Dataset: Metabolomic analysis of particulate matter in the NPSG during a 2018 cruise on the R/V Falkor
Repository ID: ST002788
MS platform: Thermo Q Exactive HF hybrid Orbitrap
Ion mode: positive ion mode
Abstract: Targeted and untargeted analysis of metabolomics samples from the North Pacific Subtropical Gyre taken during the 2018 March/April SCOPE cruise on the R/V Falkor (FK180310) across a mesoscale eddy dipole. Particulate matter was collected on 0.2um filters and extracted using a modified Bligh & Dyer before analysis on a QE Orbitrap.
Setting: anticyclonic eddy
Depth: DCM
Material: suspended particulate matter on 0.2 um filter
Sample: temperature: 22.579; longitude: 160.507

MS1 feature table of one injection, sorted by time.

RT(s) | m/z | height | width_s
784 | 597.959 | 1.2e5 | 26
784 | 811.908 | 1.2e5 | 18
784 | 584.913 | 1.0e5 | 17
784 | 483.899 | 8.6e4 | 23
784 | 765.994 | 7.9e4 | 16
784 | 464.877 | 6.9e4 | 27
784 | 223.097 | 6.0e4 | 228
784 | 147.984 | 5.8e4 | 375
784 | 327.180 | 4.4e4 | 54
784 | 651.001 | 4.1e4 | 11
784 | 815.857 | 3.8e4 | 14
784 | 91.543 | 3.4e4 | 10
784 | 93.041 | 3.2e4 | 12
785 | 232.991 | 2.1e5 | 18
785 | 535.507 | 1.9e5 | 14
785 | 407.936 | 1.8e5 | 24
785 | 249.020 | 1.6e5 | 20
785 | 250.026 | 1.4e5 | 19
785 | 699.908 | 1.3e5 | 19
785 | 296.972 | 1.3e5 | 19
785 | 225.112 | 1.2e5 | 430
785 | 364.013 | 1.2e5 | 18
785 | 134.025 | 1.1e5 | 23
785 | 235.950 | 1.0e5 | 31
785 | 767.491 | 9.4e4 | 10
785 | 712.953 | 8.7e4 | 22
785 | 598.894 | 8.4e4 | 17
785 | 294.938 | 7.9e4 | 36
785 | 122.547 | 6.8e4 | 42
785 | 823.491 | 6.7e4 | 14
785 | 711.991 | 6.5e4 | 17
785 | 279.961 | 4.5e4 | 22
785 | 579.871 | 4.5e4 | 10
785 | 827.946 | 4.5e4 | 19
785 | 609.863 | 4.4e4 | 18
785 | 568.836 | 4.3e4 | 16
785 | 816.949 | 3.7e4 | 6
785 | 139.087 | 3.4e4 | 8
786 | 135.032 | 1.6e5 | 26
786 | 345.989 | 1.1e5 | 20
786 | 73.532 | 7.8e4 | 48
786 | 678.887 | 6.1e4 | 17
786 | 262.034 | 4.0e4 | 21
787 | 94.546 | 2.1e5 | 26
787 | 880.489 | 1.8e5 | 14
787 | 826.886 | 7.1e4 | 16
787 | 708.498 | 5.9e4 | 12
788 | 711.892 | 1.8e5 | 21
788 | 103.051 | 8.4e4 | 27
788 | 310.953 | 6.9e4 | 15
788 | 261.005 | 4.1e4 | 43
788 | 242.977 | 4.0e4 | 6
788 | 102.128 | 4.0e4 | 84
788 | 261.997 | 3.5e4 | 12
789 | 222.008 | 1.7e5 | 48
789 | 367.971 | 1.4e5 | 30
789 | 241.004 | 1.1e5 | 58
789 | 422.898 | 8.3e4 | 42
789 | 295.977 | 7.9e4 | 23
790 | 470.882 | 1.8e5 | 61
790 | 236.985 | 1.7e5 | 48
790 | 496.866 | 1.6e5 | 32
790 | 114.559 | 1.4e5 | 30
790 | 369.943 | 7.8e4 | 19
790 | 394.955 | 7.2e4 | 30
790 | 220.024 | 7.2e4 | 36
790 | 713.888 | 5.8e4 | 27
790 | 596.996 | 5.8e4 | 18
790 | 254.962 | 5.2e4 | 28
790 | 205.001 | 4.7e4 | 47
790 | 462.979 | 4.1e4 | 11
790 | 227.091 | 3.9e4 | 10
790 | 184.097 | 3.4e4 | 11
790 | 222.149 | 3.1e4 | 6
791 | 318.992 | 1.8e5 | 33
791 | 134.027 | 1.5e5 | 27
791 | 482.966 | 1.2e5 | 29
791 | 111.040 | 1.1e5 | 41
791 | 583.916 | 8.8e4 | 24
791 | 536.505 | 6.7e4 | 12
791 | 311.185 | 6.4e4 | 82
791 | 395.951 | 6.3e4 | 30
791 | 700.868 | 6.3e4 | 57
791 | 195.959 | 5.8e4 | 51
791 | 826.984 | 4.4e4 | 11
791 | 247.025 | 4.1e4 | 13
791 | 159.117 | 3.9e4 | 7
791 | 315.180 | 3.7e4 | 11
791 | 277.199 | 3.7e4 | 8
791 | 269.926 | 3.5e4 | 10
792 | 94.546 | 2.2e5 | 27
792 | 510.847 | 6.4e4 | 34
792 | 364.197 | 4.3e4 | 8
792 | 225.123 | 3.7e4 | 10
793 | 310.310 | 5.5e4 | 141
793 | 280.958 | 3.9e4 | 17
793 | 290.196 | 3.9e4 | 8
793 | 295.191 | 3.8e4 | 37
794 | 354.925 | 4.1e4 | 14
794 | 284.295 | 4.1e4 | 5
794 | 226.108 | 5.0e4 | 49
794 | 99.532 | 3.1e4 | 8
795 | 182.045 | 7.0e4 | 68
795 | 336.326 | 3.7e4 | 6
795 | 122.105 | 3.2e4 | 9
799 | 207.138 | 4.2e4 | 151
800 | 280.958 | 3.2e4 | 7
800 | 112.051 | 3.0e4 | 4
801 | 96.045 | 4.0e4 | 12
801 | 398.911 | 3.9e4 | 7
801 | 108.081 | 3.7e4 | 20
801 | 363.961 | 3.6e4 | 29
801 | 290.269 | 3.4e4 | 14
801 | 161.133 | 3.2e4 | 10
802 | 251.985 | 1.1e5 | 65
802 | 213.112 | 1.1e5 | 529
802 | 221.117 | 4.2e4 | 9
802 | 284.295 | 4.1e4 | 34
802 | 157.029 | 3.5e4 | 10
802 | 173.117 | 3.4e4 | 5
802 | 241.155 | 3.4e4 | 4
802 | 159.117 | 3.4e4 | 8
803 | 237.149 | 8.2e4 | 315
803 | 136.076 | 4.1e4 | 427
803 | 266.007 | 4.1e4 | 6
803 | 220.971 | 4.0e4 | 5
804 | 102.128 | 3.1e4 | 5
805 | 199.097 | 1.5e5 | 498
805 | 139.123 | 9.5e4 | 589
805 | 267.159 | 8.9e4 | 152
805 | 279.159 | 3.8e4 | 26
805 | 197.992 | 3.4e4 | 21
806 | 119.069 | 4.6e4 | 52
807 | 213.149 | 8.8e4 | 361
807 | 256.264 | 5.5e4 | 300
807 | 105.954 | 4.0e4 | 38
807 | 318.155 | 3.3e4 | 11
808 | 249.185 | 4.0e4 | 65
808 | 138.055 | 3.5e4 | 8
809 | 129.102 | 2.2e5 | 7
809 | 85.077 | 2.2e5 | 4
809 | 117.066 | 2.1e5 | 5
809 | 127.087 | 1.9e5 | 6
809 | 99.056 | 1.8e5 | 51
809 | 125.071 | 1.7e5 | 182
809 | 113.071 | 1.6e5 | 4
809 | 140.082 | 1.5e5 | 4
809 | 131.082 | 1.2e5 | 4
809 | 122.072 | 1.2e5 | 7
809 | 117.103 | 1.1e5 | 3
809 | 209.117 | 1.0e5 | 455
809 | 96.081 | 7.0e4 | 539
809 | 299.149 | 6.5e4 | 141
809 | 152.082 | 6.3e4 | 68
809 | 84.045 | 6.1e4 | 39
809 | 179.143 | 5.9e4 | 214
809 | 411.989 | 5.7e4 | 28
809 | 165.114 | 5.0e4 | 15
809 | 198.149 | 4.7e4 | 18
809 | 100.040 | 4.2e4 | 7
809 | 281.175 | 3.4e4 | 9
810 | 384.934 | 8.2e4 | 102
810 | 283.154 | 8.0e4 | 319
810 | 316.176 | 5.4e4 | 300
810 | 167.154 | 4.2e4 | 175
810 | 152.047 | 4.1e4 | 17
810 | 110.105 | 3.3e4 | 6
811 | 147.081 | 3.1e4 | 6
812 | 251.128 | 5.4e4 | 157
812 | 159.117 | 3.6e4 | 22
812 | 214.144 | 3.4e4 | 17
812 | 123.965 | 3.3e4 | 10
813 | 290.269 | 3.1e4 | 14
816 | 126.092 | 3.4e4 | 9
817 | 225.123 | 4.0e4 | 22
817 | 222.149 | 3.6e4 | 10
817 | 138.100 | 3.4e4 | 9
819 | 322.947 | 8.1e4 | 108
819 | 336.326 | 4.4e4 | 40
820 | 259.118 | 4.7e4 | 321
820 | 197.154 | 9.2e4 | 341
820 | 253.180 | 4.7e4 | 65
820 | 152.047 | 4.4e4 | 11
820 | 142.123 | 3.6e4 | 10
821 | 239.128 | 1.0e5 | 444
821 | 283.283 | 7.9e4 | 109
821 | 142.939 | 7.0e4 | 82
821 | 226.180 | 6.7e4 | 507
821 | 112.084 | 6.0e4 | 454
821 | 172.097 | 5.4e4 | 112
821 | 225.149 | 5.2e4 | 410
821 | 196.133 | 4.9e4 | 136
821 | 184.105 | 4.7e4 | 330
821 | 251.164 | 4.3e4 | 58
821 | 335.190 | 4.0e4 | 13
821 | 198.149 | 3.9e4 | 261
821 | 299.185 | 3.7e4 | 9
821 | 184.097 | 3.4e4 | 17
821 | 278.212 | 2.9e4 | 10
822 | 181.086 | 1.3e5 | 453
822 | 241.107 | 6.8e4 | 329
822 | 341.196 | 5.9e4 | 330
822 | 199.133 | 5.4e4 | 494
822 | 185.154 | 4.8e4 | 219
822 | 325.201 | 4.4e4 | 85
822 | 241.155 | 4.4e4 | 205
822 | 287.149 | 4.3e4 | 72
822 | 327.180 | 4.3e4 | 33
822 | 187.144 | 4.0e4 | 126
822 | 228.160 | 3.9e4 | 46
822 | 357.191 | 3.9e4 | 31
822 | 295.191 | 3.7e4 | 16
822 | 266.007 | 3.6e4 | 12
823 | 107.086 | 1.5e5 | 558
823 | 161.096 | 6.6e4 | 438
823 | 160.097 | 3.9e4 | 117
823 | 216.123 | 3.7e4 | 31
824 | 112.076 | 2.1e5 | 446
824 | 271.154 | 8.7e4 | 389
824 | 332.170 | 4.3e4 | 132
824 | 237.112 | 3.2e4 | 16
825 | 276.196 | 2.0e5 | 643
825 | 367.094 | 4.3e4 | 18
825 | 130.050 | 4.0e4 | 27
825 | 318.155 | 4.0e4 | 97
825 | 226.144 | 3.8e4 | 5
825 | 329.196 | 3.7e4 | 11
825 | 273.170 | 3.1e4 | 7
826 | 139.112 | 1.5e5 | 573
826 | 228.196 | 1.1e5 | 613
826 | 151.112 | 1.0e5 | 455
826 | 194.085 | 9.9e4 | 121
826 | 187.097 | 9.3e4 | 356
826 | 255.123 | 9.2e4 | 156
826 | 211.097 | 7.5e4 | 116
826 | 177.127 | 6.9e4 | 331
826 | 473.958 | 6.8e4 | 24
826 | 352.197 | 6.2e4 | 285
826 | 269.175 | 5.9e4 | 144
826 | 147.117 | 5.2e4 | 404
826 | 292.139 | 5.1e4 | 114
826 | 96.089 | 4.6e4 | 108
826 | 75.100 | 3.8e4 | 54
826 | 337.205 | 3.7e4 | 15
827 | 179.107 | 1.9e5 | 561
827 | 239.139 | 1.9e5 | 315
827 | 197.117 | 1.5e5 | 453
827 | 215.164 | 1.1e5 | 322
827 | 185.117 | 1.0e5 | 290
827 | 131.070 | 8.9e4 | 224
827 | 135.081 | 8.2e4 | 459
827 | 223.133 | 8.1e4 | 331
827 | 163.112 | 6.1e4 | 361
827 | 183.138 | 5.6e4 | 376
827 | 297.170 | 5.5e4 | 316
827 | 196.097 | 5.1e4 | 322
827 | 232.191 | 4.5e4 | 281
827 | 203.092 | 4.5e4 | 276
827 | 122.105 | 3.9e4 | 24
827 | 107.050 | 3.9e4 | 29
827 | 123.965 | 3.5e4 | 46
827 | 330.191 | 3.4e4 | 9
827 | 108.081 | 3.4e4 | 18
828 | 125.096 | 1.9e5 | 602
828 | 167.107 | 1.6e5 | 554
828 | 243.123 | 1.3e5 | 156
828 | 119.086 | 1.2e5 | 526
828 | 195.102 | 1.0e5 | 493
828 | 245.139 | 6.2e4 | 318
828 | 177.091 | 5.3e4 | 332
828 | 232.118 | 5.2e4 | 45
828 | 209.154 | 5.1e4 | 442
828 | 167.143 | 4.3e4 | 257
828 | 315.180 | 4.3e4 | 223
828 | 313.165 | 4.2e4 | 106
828 | 142.086 | 3.4e4 | 6
828 | 159.017 | 3.2e4 | 6
828 | 376.197 | 3.2e4 | 20
828 | 157.122 | 2.9e4 | 6
829 | 123.117 | 1.5e5 | 574
829 | 332.207 | 7.0e4 | 238
829 | 364.197 | 6.0e4 | 90
829 | 143.070 | 5.9e4 | 230
829 | 191.107 | 5.3e4 | 114
830 | 175.112 | 4.1e4 | 91
830 | 360.238 | 3.5e4 | 26
830 | 83.086 | 3.4e4 | 7
831 | 85.077 | 2.2e5 | 4
831 | 69.045 | 1.5e5 | 62
831 | 141.007 | 7.3e4 | 125
831 | 105.066 | 6.6e4 | 25
831 | 84.045 | 4.9e4 | 29
831 | 165.114 | 4.9e4 | 21
831 | 97.040 | 3.9e4 | 52
832 | 499.824 | 4.4e4 | 26
832 | 214.144 | 4.3e4 | 12
832 | 410.239 | 4.1e4 | 20
832 | 221.117 | 4.0e4 | 14
832 | 188.092 | 3.5e4 | 6
832 | 450.270 | 3.0e4 | 9
833 | 269.035 | 1.6e5 | 314
833 | 320.171 | 6.2e4 | 136
833 | 346.223 | 5.6e4 | 217
833 | 261.134 | 4.8e4 | 113
833 | 137.133 | 4.4e4 | 22
833 | 360.202 | 4.0e4 | 70
833 | 138.055 | 3.6e4 | 23
833 | 222.149 | 3.5e4 | 8
833 | 214.108 | 3.4e4 | 11
833 | 275.149 | 3.3e4 | 29
833 | 260.988 | 2.9e4 | 6
833 | 195.025 | 6.7e4 | 35
833 | 356.076 | 5.8e4 | 15
833 | 153.127 | 4.9e4 | 337
833 | 420.259 | 4.6e4 | 204
833 | 366.212 | 4.2e4 | 213
833 | 436.254 | 4.2e4 | 267
833 | 331.175 | 3.7e4 | 30
833 | 390.249 | 3.5e4 | 59
833 | 125.020 | 2.9e4 | 23
833 | 93.041 | 2.8e4 | 7
834 | 146.081 | 8.4e4 | 298
834 | 169.134 | 6.0e4 | 297
834 | 90.056 | 4.1e4 | 54
834 | 264.181 | 3.9e4 | 15
834 | 363.961 | 3.6e4 | 25
834 | 143.004 | 3.4e4 | 40
835 | 374.217 | 3.8e4 | 160
835 | 304.212 | 3.7e4 | 54
835 | 421.902 | 3.4e4 | 18
836 | 306.191 | 1.2e5 | 305
836 | 285.030 | 6.0e4 | 86
836 | 350.181 | 4.9e4 | 220
836 | 71.050 | 3.3e4 | 6
836 | 128.107 | 2.9e4 | 8
837 | 237.112 | 3.0e4 | 6
837 | 273.170 | 2.7e4 | 14
838 | 110.069 | 3.2e4 | 13
839 | 225.207 | 4.9e4 | 313
839 | 214.144 | 3.0e4 | 5
840 | 418.244 | 3.8e4 | 57
840 | 401.870 | 3.7e4 | 6
841 | 63.064 | 9.8e4 | 354
841 | 151.148 | 6.7e4 | 540
841 | 278.212 | 3.7e4 | 24
841 | 243.207 | 2.8e4 | 4
842 | 149.133 | 4.6e4 | 321
842 | 308.207 | 3.3e4 | 16
843 | 344.916 | 5.4e4 | 50
843 | 442.884 | 4.6e4 | 38
843 | 165.064 | 3.7e4 | 112
843 | 346.186 | 3.4e4 | 19
843 | 192.102 | 3.4e4 | 21
843 | 225.123 | 3.4e4 | 10
843 | 285.133 | 3.1e4 | 11
843 | 138.100 | 2.7e4 | 6
844 | 202.108 | 3.8e4 | 19
844 | 139.087 | 3.5e4 | 38
844 | 142.086 | 3.5e4 | 8
844 | 220.154 | 3.0e4 | 16
845 | 83.086 | 3.3e4 | 52
845 | 93.041 | 2.5e4 | 8
845 | 98.995 | 3.5e4 | 10
846 | 281.920 | 5.2e4 | 73
846 | 243.207 | 3.0e4 | 9
846 | 71.050 | 3.0e4 | 20
847 | 272.186 | 2.9e4 | 7
848 | 225.980 | 3.2e4 | 21
849 | 231.123 | 4.3e4 | 330
849 | 214.144 | 3.9e4 | 56
849 | 335.189 | 3.7e4 | 23
849 | 161.133 | 3.2e4 | 27
849 | 105.066 | 2.6e4 | 6
850 | 142.123 | 3.8e4 | 19
850 | 188.092 | 3.5e4 | 16
850 | 408.259 | 2.9e4 | 6
850 | 240.957 | 2.8e4 | 19
851 | 237.112 | 3.4e4 | 6
851 | 401.870 | 2.9e4 | 8
852 | 123.007 | 3.2e4 | 13
852 | 266.007 | 2.7e4 | 10
853 | 173.117 | 4.6e4 | 364
853 | 221.117 | 3.7e4 | 12
853 | 199.181 | 3.7e4 | 11
853 | 286.165 | 3.2e4 | 11
853 | 341.104 | 3.1e4 | 6
853 | 130.050 | 3.0e4 | 18
853 | 281.936 | 2.9e4 | 6
854 | 284.004 | 9.4e4 | 119
854 | 184.097 | 3.2e4 | 9
856 | 126.103 | 1.3e5 | 4
856 | 112.087 | 5.4e4 | 8
856 | 128.082 | 4.5e4 | 11
856 | 117.103 | 3.7e4 | 28
856 | 218.103 | 2.5e4 | 10
858 | 285.133 | 4.0e4 | 9
858 | 154.123 | 3.9e4 | 111
858 | 376.197 | 3.7e4 | 9
858 | 126.092 | 3.0e4 | 30
859 | 189.160 | 6.6e4 | 26
